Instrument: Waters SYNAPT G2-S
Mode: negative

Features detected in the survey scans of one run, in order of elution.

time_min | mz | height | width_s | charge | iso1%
12.71 | 192.912 | 4.5e2 | 4 | - | -
12.71 | 239.067 | 2.8e2 | 5 | - | -
12.71 | 335.224 | 2.8e2 | 17 | - | -
12.71 | 93.035 | 2.8e2 | 28 | - | -
12.71 | 295.174 | 2.7e2 | 11 | - | -
12.71 | 195.062 | 2.5e2 | 6 | - | -
12.71 | 207.069 | 1.9e2 | 11 | - | -
12.71 | 805.621 | 1.7e2 | 17 | - | -
12.73 | 159.939 | 9.4e2 | 10 | - | -
12.73 | 919.708 | 8.5e2 | 5 | 1 | 65
12.73 | 337.205 | 8.3e2 | 15 | 1 | 21
12.73 | 196.905 | 6.6e2 | 5 | - | -
12.73 | 873.700 | 5.5e2 | 6 | 1 | 48
12.73 | 97.933 | 5.4e2 | 34 | - | -
12.73 | 487.224 | 5.1e2 | 3 | - | -
12.73 | 353.199 | 4.8e2 | 8 | - | -
12.73 | 237.035 | 4.7e2 | 8 | - | -
12.73 | 368.240 | 4.1e2 | 5 | - | -
12.73 | 422.227 | 3.7e2 | 5 | - | -
12.73 | 237.916 | 3.4e2 | 3 | - | -
12.73 | 909.673 | 3.1e2 | 14 | 1 | 83
12.73 | 294.177 | 2.8e2 | 10 | - | -
12.73 | 343.215 | 2.6e2 | 7 | - | -
12.73 | 339.183 | 2.5e2 | 11 | - | -
12.73 | 239.913 | 2.5e2 | 8 | - | -
12.73 | 137.892 | 2.2e2 | 17 | - | -
12.73 | 703.491 | 1.9e2 | 9 | - | -
12.73 | 161.913 | 1.8e2 | 28 | - | -
12.73 | 223.096 | 1.8e2 | 13 | - | -
12.73 | 177.894 | 1.8e2 | 19 | - | -
12.74 | 177.903 | 6.1e2 | 7 | - | -
12.74 | 158.940 | 3.7e2 | 7 | - | -
12.74 | 663.481 | 2.6e2 | 6 | - | -
12.74 | 178.903 | 2.4e2 | 12 | - | -
12.74 | 759.613 | 2.1e2 | 14 | - | -
12.76 | 341.003 | 7.2e2 | 29 | - | -
12.76 | 173.082 | 4.4e2 | 23 | - | -
12.76 | 919.699 | 4.1e2 | 11 | - | -
12.76 | 118.934 | 3.7e2 | 10 | - | -
12.76 | 423.182 | 3.0e2 | 10 | - | -
12.76 | 565.445 | 1.7e2 | 7 | - | -
12.76 | 114.949 | 1.7e2 | 32 | - | -
12.78 | 166.062 | 4.3e2 | 12 | - | -
12.78 | 252.136 | 2.3e2 | 12 | - | -
12.78 | 208.014 | 1.9e2 | 19 | - | -
12.78 | 327.214 | 1.6e2 | 15 | - | -
12.79 | 323.192 | 2.3e2 | 15 | - | -
12.79 | 911.683 | 1.9e2 | 26 | - | -
12.81 | 196.025 | 7.1e2 | 10 | - | -
12.81 | 337.029 | 2.6e2 | 23 | - | -
12.81 | 239.836 | 2.5e2 | 19 | - | -
12.84 | 297.280 | 8.2e2 | 4 | - | -
12.84 | 274.884 | 5.4e2 | 35 | - | -
12.84 | 143.923 | 5.2e2 | 30 | - | -
12.84 | 280.167 | 3.4e2 | 16 | - | -
12.84 | 306.820 | 2.3e2 | 9 | - | -
12.86 | 359.153 | 7.6e2 | 5 | - | -
12.86 | 427.214 | 4.7e2 | 5 | - | -
12.86 | 238.930 | 3.3e2 | 7 | - | -
12.86 | 264.853 | 1.9e2 | 10 | - | -
12.87 | 137.024 | 5.2e2 | 11 | - | -
12.87 | 594.478 | 4.5e2 | 7 | - | -
12.87 | 135.895 | 4.5e2 | 16 | - | -
12.87 | 89.025 | 2.7e2 | 29 | - | -
12.87 | 134.866 | 2.3e2 | 13 | - | -
12.89 | 425.363 | 5.1e2 | 5 | 1 | 24
12.89 | 180.973 | 2.9e2 | 9 | - | -
12.89 | 159.892 | 2.8e2 | 16 | - | -
12.89 | 132.868 | 2.6e2 | 23 | - | -
12.89 | 128.929 | 2.6e2 | 6 | - | -
12.89 | 342.871 | 2.4e2 | 21 | - | -
12.89 | 121.030 | 2.0e2 | 10 | - | -
12.89 | 585.324 | 1.9e2 | 8 | - | -
12.89 | 96.960 | 1.6e2 | 19 | - | -
12.89 | 258.844 | 1.6e2 | 15 | - | -
12.89 | 136.863 | 1.6e2 | 14 | - | -
12.93 | 112.986 | 5.7e2 | 37 | - | -
12.93 | 383.316 | 4.5e2 | 6 | - | -
12.94 | 567.459 | 3.7e2 | 9 | 1 | 43
12.94 | 115.921 | 2.3e2 | 5 | - | -
12.96 | 381.372 | 2.2e2 | 16 | 1 | 27
12.96 | 146.966 | 2.2e2 | 19 | - | -
12.96 | 410.860 | 1.8e2 | 18 | - | -
12.96 | 312.836 | 1.8e2 | 12 | - | -
12.96 | 308.199 | 1.7e2 | 15 | - | -
12.98 | 84.939 | 3.5e2 | 14 | - | -
12.98 | 118.934 | 2.6e2 | 9 | - | -
12.98 | 619.419 | 2.3e2 | 3 | - | -
12.98 | 157.012 | 2.2e2 | 5 | - | -
12.98 | 395.387 | 2.1e2 | 14 | - | -
12.98 | 207.068 | 1.8e2 | 9 | - | -
12.98 | 264.857 | 1.8e2 | 26 | - | -
12.98 | 874.698 | 1.8e2 | 14 | - | -
12.99 | 97.933 | 5.2e2 | 12 | - | -
12.99 | 453.392 | 2.7e2 | 10 | - | -
12.99 | 567.464 | 2.5e2 | 10 | - | -
12.99 | 397.331 | 2.4e2 | 6 | - | -
13.02 | 421.229 | 4.6e2 | 11 | - | -
13.02 | 351.221 | 4.2e2 | 29 | - | -
13.02 | 275.170 | 3.7e2 | 13 | - | -
13.02 | 306.823 | 3.2e2 | 24 | - | -
13.02 | 316.946 | 2.4e2 | 6 | - | -
13.02 | 919.703 | 2.3e2 | 26 | - | -
13.02 | 196.869 | 2.0e2 | 16 | - | -
13.02 | 201.113 | 1.7e2 | 34 | - | -
13.02 | 295.182 | 1.7e2 | 10 | - | -
13.04 | 195.064 | 3.4e2 | 14 | - | -
13.04 | 174.887 | 2.1e2 | 13 | - | -
13.06 | 239.066 | 2.4e2 | 20 | - | -
13.06 | 661.461 | 2.1e2 | 19 | - | -
13.06 | 300.810 | 1.7e2 | 24 | - | -
13.07 | 339.325 | 2.9e2 | 5 | - | -
13.09 | 254.852 | 2.6e2 | 13 | - | -
13.09 | 368.794 | 2.0e2 | 9 | - | -
13.09 | 383.352 | 1.9e2 | 12 | - | -
13.09 | 158.083 | 1.6e2 | 11 | - | -
13.09 | 249.115 | 1.6e2 | 15 | - | -
13.11 | 138.020 | 3.6e2 | 35 | - | -
13.13 | 180.999 | 1.9e2 | 10 | - | -
13.13 | 167.975 | 1.7e2 | 9 | - | -
13.16 | 143.927 | 2.7e2 | 10 | - | -
13.16 | 353.204 | 1.8e2 | 18 | - | -
13.16 | 224.839 | 1.7e2 | 11 | - | -
13.18 | 920.707 | 3.2e2 | 8 | - | -
13.18 | 297.280 | 3.0e2 | 5 | - | -
13.18 | 910.684 | 1.9e2 | 11 | - | -
13.18 | 312.838 | 1.8e2 | 7 | - | -
13.18 | 223.032 | 1.7e2 | 13 | - | -
13.18 | 300.811 | 1.7e2 | 9 | - | -
13.21 | 248.960 | 6.1e2 | 6 | - | -
13.21 | 341.004 | 5.5e2 | 19 | - | -
13.21 | 196.905 | 4.1e2 | 15 | - | -
13.21 | 102.932 | 2.3e2 | 12 | - | -
13.21 | 909.678 | 1.7e2 | 12 | - | -
13.22 | 773.582 | 7.3e2 | 7 | 1 | 66
13.22 | 121.030 | 1.6e2 | 10 | - | -
13.24 | 342.872 | 2.8e2 | 14 | - | -
13.24 | 166.061 | 2.6e2 | 7 | - | -
13.24 | 410.860 | 1.8e2 | 6 | - | -
13.24 | 185.911 | 1.6e2 | 7 | - | -
13.27 | 422.224 | 2.2e2 | 4 | - | -
13.27 | 238.932 | 2.0e2 | 6 | - | -
13.27 | 237.112 | 2.0e2 | 12 | - | -
13.27 | 332.846 | 1.6e2 | 6 | - | -
13.29 | 128.036 | 3.0e2 | 6 | - | -
13.31 | 129.976 | 2.6e2 | 13 | - | -
13.33 | 154.947 | 4.8e2 | 6 | - | -
13.33 | 201.039 | 1.7e2 | 4 | - | -
13.34 | 223.028 | 3.4e2 | 10 | - | -
13.34 | 125.929 | 2.5e2 | 5 | - | -
13.34 | 125.097 | 2.5e2 | 8 | - | -
13.36 | 98.940 | 4.9e2 | 5 | - | -
13.36 | 367.357 | 4.4e2 | 5 | - | -
13.36 | 232.924 | 4.2e2 | 5 | - | -
13.39 | 144.923 | 9.1e2 | 14 | - | -
13.39 | 236.842 | 7.2e2 | 10 | - | -
13.39 | 333.133 | 3.1e2 | 8 | - | -
13.41 | 180.890 | 8.4e2 | 4 | - | -
13.41 | 425.257 | 7.2e2 | 7 | - | -
13.41 | 239.835 | 7.0e2 | 8 | - | -
13.41 | 167.861 | 5.2e2 | 9 | - | -
13.41 | 349.205 | 4.5e2 | 5 | - | -
13.42 | 433.096 | 9.0e2 | 4 | - | -
13.42 | 101.924 | 8.6e2 | 6 | - | -
13.42 | 212.864 | 6.4e2 | 5 | - | -
13.44 | 500.659 | 9.1e2 | 5 | 1 | 41
13.44 | 518.669 | 7.8e2 | 4 | - | -
13.44 | 176.859 | 5.2e2 | 8 | - | -
13.44 | 396.759 | 4.1e2 | 5 | - | -
13.46 | 272.789 | 7.8e2 | 5 | - | -
13.46 | 400.735 | 7.6e2 | 4 | 1 | 27
13.46 | 284.801 | 6.3e2 | 8 | - | -
13.46 | 272.819 | 2.5e2 | 8 | - | -
13.47 | 176.895 | 8.9e2 | 9 | - | -
13.47 | 177.903 | 7.6e2 | 6 | - | -
13.47 | 159.892 | 5.0e2 | 13 | - | -
13.47 | 346.815 | 4.8e2 | 8 | - | -
13.47 | 174.887 | 4.6e2 | 6 | - | -
13.47 | 330.584 | 3.9e2 | 7 | - | -
13.47 | 172.864 | 3.8e2 | 10 | - | -
13.47 | 384.765 | 3.6e2 | 9 | - | -
13.47 | 186.875 | 2.4e2 | 12 | - | -
13.47 | 374.739 | 2.3e2 | 4 | - | -
13.49 | 436.783 | 7.9e2 | 11 | - | -
13.49 | 272.885 | 6.5e2 | 5 | - | -
13.49 | 414.800 | 4.1e2 | 10 | - | -
13.49 | 196.903 | 3.8e2 | 8 | - | -
13.49 | 354.829 | 3.6e2 | 11 | - | -
13.49 | 171.947 | 3.2e2 | 9 | - | -
13.49 | 232.830 | 3.1e2 | 9 | - | -
13.49 | 362.817 | 2.9e2 | 10 | - | -
13.49 | 494.742 | 2.6e2 | 4 | - | -
13.49 | 278.830 | 2.3e2 | 5 | - | -
13.51 | 200.881 | 9.2e2 | 14 | 1 | 24
13.51 | 468.818 | 6.7e2 | 11 | - | -
13.51 | 281.620 | 6.6e2 | 9 | 2 | 52
13.51 | 266.852 | 5.3e2 | 9 | - | -
13.51 | 572.757 | 5.2e2 | 10 | - | -
13.51 | 100.927 | 4.7e2 | 6 | - | -
13.51 | 138.911 | 4.6e2 | 19 | - | -
13.51 | 279.614 | 4.6e2 | 9 | - | -
13.51 | 334.841 | 3.8e2 | 7 | - | -
13.51 | 426.755 | 3.7e2 | 5 | - | -
13.51 | 344.813 | 3.4e2 | 8 | - | -
13.51 | 246.888 | 2.9e2 | 6 | - | -
13.51 | 208.897 | 1.9e2 | 10 | - | -
13.51 | 302.808 | 1.7e2 | 7 | - | -
13.51 | 117.180 | 1.7e2 | 8 | - | -
13.53 | 332.843 | 9.0e2 | 13 | - | -
13.53 | 584.232 | 7.1e2 | 10 | 1 | 34
13.53 | 430.805 | 4.8e2 | 12 | - | -
13.53 | 536.805 | 3.5e2 | 11 | - | -
13.53 | 407.279 | 3.4e2 | 12 | - | -
13.53 | 688.744 | 1.8e2 | 9 | - | -
13.54 | 250.841 | 6.2e2 | 12 | - | -
13.54 | 400.830 | 5.7e2 | 12 | - | -
13.54 | 504.770 | 5.7e2 | 12 | - | -
13.54 | 258.085 | 5.6e2 | 9 | - | -
13.54 | 196.869 | 5.2e2 | 11 | - | -
13.54 | 184.877 | 4.6e2 | 11 | - | -
13.54 | 172.886 | 3.9e2 | 11 | - | -
13.54 | 600.227 | 3.5e2 | 9 | - | -
13.54 | 708.731 | 2.9e2 | 9 | - | -
13.54 | 294.792 | 2.7e2 | 10 | - | -
13.54 | 430.838 | 2.6e2 | 9 | - | -
13.54 | 218.981 | 2.1e2 | 10 | - | -
13.54 | 452.755 | 1.8e2 | 8 | - | -
13.57 | 336.856 | 6.4e2 | 12 | - | -
13.57 | 166.910 | 5.8e2 | 10 | - | -
13.57 | 292.986 | 5.2e2 | 17 | - | -
13.57 | 411.859 | 4.6e2 | 11 | - | -
13.57 | 466.852 | 4.6e2 | 10 | - | -
13.57 | 102.949 | 3.5e2 | 10 | - | -
13.57 | 284.874 | 3.3e2 | 11 | - | -
13.57 | 426.834 | 3.0e2 | 9 | - | -
13.57 | 672.777 | 2.7e2 | 9 | - | -
13.57 | 232.914 | 2.2e2 | 7 | - | -
13.57 | 475.266 | 2.0e2 | 7 | - | -
13.59 | 150.916 | 7.8e2 | 13 | - | -
13.59 | 404.842 | 7.7e2 | 11 | - | -
13.59 | 184.915 | 3.8e2 | 12 | - | -
13.59 | 170.944 | 3.5e2 | 21 | - | -
13.59 | 744.774 | 3.1e2 | 9 | - | -
13.59 | 683.806 | 2.7e2 | 6 | - | -
13.59 | 452.784 | 2.5e2 | 7 | - | -
13.59 | 198.866 | 2.5e2 | 10 | - | -
13.59 | 588.761 | 1.7e2 | 7 | - | -
13.59 | 566.815 | 1.6e2 | 6 | - | -
13.61 | 190.928 | 9.4e2 | 13 | - | -
13.61 | 534.840 | 6.2e2 | 27 | - | -
13.61 | 154.947 | 3.3e2 | 11 | - | -
13.61 | 243.880 | 3.1e2 | 10 | - | -
13.61 | 156.895 | 2.4e2 | 6 | - | -
13.61 | 656.742 | 2.2e2 | 7 | - | -
13.61 | 444.868 | 2.1e2 | 8 | - | -
13.61 | 776.716 | 2.0e2 | 7 | - | -
13.62 | 240.911 | 6.7e2 | 12 | - | -
13.62 | 540.816 | 4.3e2 | 9 | - | -
13.62 | 740.765 | 3.2e2 | 9 | - | -
13.62 | 604.829 | 3.2e2 | 4 | - | -
13.62 | 164.929 | 3.1e2 | 12 | - | -
13.62 | 352.828 | 2.8e2 | 10 | - | -
13.62 | 640.746 | 2.7e2 | 9 | - | -
13.62 | 162.893 | 2.4e2 | 10 | - | -
13.62 | 332.880 | 2.2e2 | 11 | - | -
13.64 | 472.828 | 6.5e2 | 11 | - | -
13.64 | 608.802 | 4.5e2 | 6 | - | -
13.64 | 148.900 | 4.2e2 | 9 | - | -
13.64 | 104.954 | 3.5e2 | 11 | - | -
13.64 | 880.748 | 2.7e2 | 8 | - | -
13.66 | 398.866 | 9.5e2 | 18 | - | -
13.66 | 102.957 | 9.4e2 | 21 | - | -
13.66 | 368.888 | 3.7e2 | 8 | - | -
13.66 | 738.798 | 3.2e2 | 14 | - | -
13.67 | 592.872 | 8.2e2 | 11 | - | -
13.67 | 954.741 | 7.3e2 | 11 | - | -
13.67 | 308.916 | 5.7e2 | 20 | - | -
13.67 | 298.942 | 5.7e2 | 13 | - | -
13.67 | 376.903 | 5.6e2 | 10 | - | -
13.67 | 602.828 | 5.5e2 | 9 | - | -
13.67 | 157.012 | 5.1e2 | 18 | - | -
13.67 | 456.897 | 4.8e2 | 16 | - | -
13.67 | 366.930 | 4.4e2 | 15 | - | -
13.69 | 975.781 | 8.9e2 | 6 | - | -
13.69 | 834.755 | 8.8e2 | 9 | - | -
13.69 | 646.854 | 8.8e2 | 7 | - | -
13.69 | 766.767 | 7.8e2 | 10 | - | -
13.69 | 524.885 | 7.7e2 | 12 | - | -
13.69 | 728.842 | 7.3e2 | 8 | - | -
13.69 | 714.839 | 7.0e2 | 8 | - | -
13.69 | 1158.715 | 6.8e2 | 5 | - | -
13.69 | 922.813 | 6.0e2 | 4 | - | -
13.69 | 988.775 | 5.9e2 | 6 | - | -
13.69 | 360.973 | 4.4e2 | 11 | - | -
13.69 | 494.820 | 4.2e2 | 19 | - | -
13.69 | 798.802 | 4.0e2 | 6 | - | -
13.69 | 866.786 | 3.2e2 | 9 | - | -
13.69 | 129.976 | 2.5e2 | 21 | - | -
13.69 | 608.845 | 2.3e2 | 13 | - | -
13.71 | 766.852 | 9.3e2 | 5 | - | -
13.71 | 932.806 | 9.1e2 | 6 | - | -
13.71 | 796.832 | 9.0e2 | 8 | 1 | 48
13.71 | 802.813 | 8.3e2 | 7 | - | -
13.71 | 734.826 | 8.2e2 | 6 | - | -
13.71 | 782.824 | 7.9e2 | 8 | - | -
13.71 | 946.799 | 7.2e2 | 5 | - | -
13.71 | 562.897 | 6.9e2 | 7 | - | -
13.71 | 854.824 | 6.6e2 | 6 | - | -
13.71 | 1106.701 | 5.6e2 | 7 | - | -
13.71 | 839.809 | 5.6e2 | 6 | - | -
13.71 | 990.798 | 5.6e2 | 6 | - | -
13.71 | 736.821 | 5.2e2 | 7 | - | -
13.71 | 240.928 | 5.2e2 | 16 | - | -
13.71 | 538.881 | 4.7e2 | 7 | - | -
13.71 | 948.776 | 4.4e2 | 8 | - | -
13.71 | 444.890 | 3.7e2 | 17 | - | -
13.71 | 433.874 | 3.6e2 | 8 | - | -
13.71 | 1162.698 | 3.4e2 | 8 | - | -
13.71 | 926.786 | 3.3e2 | 9 | - | -
13.71 | 744.816 | 3.3e2 | 12 | - | -
13.73 | 918.796 | 9.3e2 | 5 | - | -
13.73 | 960.778 | 9.1e2 | 5 | - | -
13.73 | 878.811 | 8.5e2 | 4 | - | -
13.73 | 941.790 | 8.3e2 | 5 | - | -
13.73 | 1006.784 | 7.9e2 | 6 | - | -
13.73 | 949.780 | 7.3e2 | 6 | - | -
13.73 | 873.803 | 6.8e2 | 6 | - | -
13.73 | 880.789 | 6.2e2 | 8 | - | -
13.73 | 600.850 | 6.0e2 | 13 | - | -
13.73 | 812.804 | 5.5e2 | 8 | - | -
13.73 | 494.907 | 5.3e2 | 12 | - | -
13.73 | 870.798 | 5.2e2 | 7 | - | -
13.73 | 782.832 | 5.0e2 | 7 | - | -
13.73 | 630.884 | 4.5e2 | 9 | - | -
13.73 | 676.828 | 4.2e2 | 7 | - | -
13.73 | 1026.728 | 3.7e2 | 7 | - | -
13.73 | 358.844 | 3.5e2 | 17 | - | -
13.75 | 552.856 | 9.2e2 | 8 | - | -
13.75 | 290.948 | 8.3e2 | 9 | - | -
13.75 | 462.876 | 7.1e2 | 12 | - | -
13.75 | 264.934 | 5.9e2 | 7 | - | -
13.75 | 562.806 | 5.6e2 | 20 | - | -
13.75 | 630.793 | 5.3e2 | 12 | - | -
13.75 | 594.837 | 4.8e2 | 22 | - | -
13.75 | 698.778 | 4.7e2 | 16 | - | -
13.75 | 532.863 | 4.6e2 | 19 | - | -
13.75 | 358.935 | 4.3e2 | 11 | - | -
13.75 | 616.821 | 3.5e2 | 15 | - | -
13.75 | 844.788 | 3.3e2 | 9 | - | -
13.75 | 828.776 | 2.9e2 | 8 | - | -
13.77 | 530.864 | 7.2e2 | 8 | - | -
13.77 | 670.813 | 4.6e2 | 20 | - | -
13.77 | 668.833 | 2.7e2 | 12 | - | -
13.79 | 330.879 | 6.5e2 | 27 | - | -
13.79 | 464.877 | 5.6e2 | 17 | - | -
13.79 | 365.886 | 3.8e2 | 12 | - | -
13.79 | 672.805 | 2.3e2 | 8 | - | -
13.81 | 398.886 | 6.8e2 | 12 | - | -
13.81 | 466.853 | 6.5e2 | 7 | - | -
13.81 | 654.843 | 5.5e2 | 20 | - | -
13.81 | 154.947 | 2.9e2 | 11 | - | -
13.81 | 246.921 | 2.2e2 | 6 | - | -
13.81 | 370.887 | 2.1e2 | 7 | - | -
13.82 | 602.827 | 5.6e2 | 8 | - | -
13.82 | 114.934 | 4.7e2 | 10 | - | -
13.82 | 604.826 | 4.1e2 | 11 | - | -
13.82 | 262.911 | 3.6e2 | 18 | - | -
13.82 | 722.827 | 3.0e2 | 8 | - | -
13.82 | 354.824 | 2.9e2 | 6 | - | -
13.82 | 244.881 | 2.9e2 | 5 | - | -
13.82 | 596.839 | 2.6e2 | 4 | - | -
13.84 | 468.853 | 6.0e2 | 12 | - | -
13.84 | 536.841 | 5.6e2 | 12 | - | -
13.84 | 284.931 | 3.8e2 | 5 | - | -
13.84 | 608.808 | 3.7e2 | 6 | - | -
13.84 | 218.982 | 3.2e2 | 12 | - | -
13.84 | 314.907 | 3.0e2 | 12 | - | -
13.84 | 402.862 | 2.7e2 | 9 | - | -
13.86 | 368.889 | 4.7e2 | 11 | - | -
13.86 | 540.816 | 4.5e2 | 8 | - | -
13.86 | 379.920 | 3.9e2 | 19 | - | -
13.86 | 412.856 | 2.3e2 | 9 | - | -
13.87 | 450.881 | 9.3e2 | 12 | - | -
13.87 | 404.841 | 6.9e2 | 24 | - | -
13.87 | 472.830 | 5.4e2 | 11 | - | -
13.87 | 354.829 | 4.6e2 | 10 | - | -
13.87 | 648.829 | 4.3e2 | 7 | - | -
13.87 | 476.838 | 3.2e2 | 9 | - | -
13.87 | 470.850 | 3.0e2 | 10 | - | -
13.87 | 644.847 | 2.7e2 | 10 | - | -
13.87 | 276.947 | 2.6e2 | 9 | - | -
13.87 | 294.829 | 2.5e2 | 6 | - | -
13.87 | 100.926 | 2.4e2 | 5 | - | -
13.87 | 230.893 | 2.0e2 | 7 | - | -
13.87 | 744.772 | 1.9e2 | 5 | - | -
13.89 | 382.894 | 7.6e2 | 11 | - | -
13.89 | 586.856 | 6.9e2 | 13 | - | -
13.89 | 466.871 | 3.4e2 | 9 | - | -
13.89 | 232.915 | 3.3e2 | 10 | - | -
13.89 | 266.849 | 2.7e2 | 7 | - | -
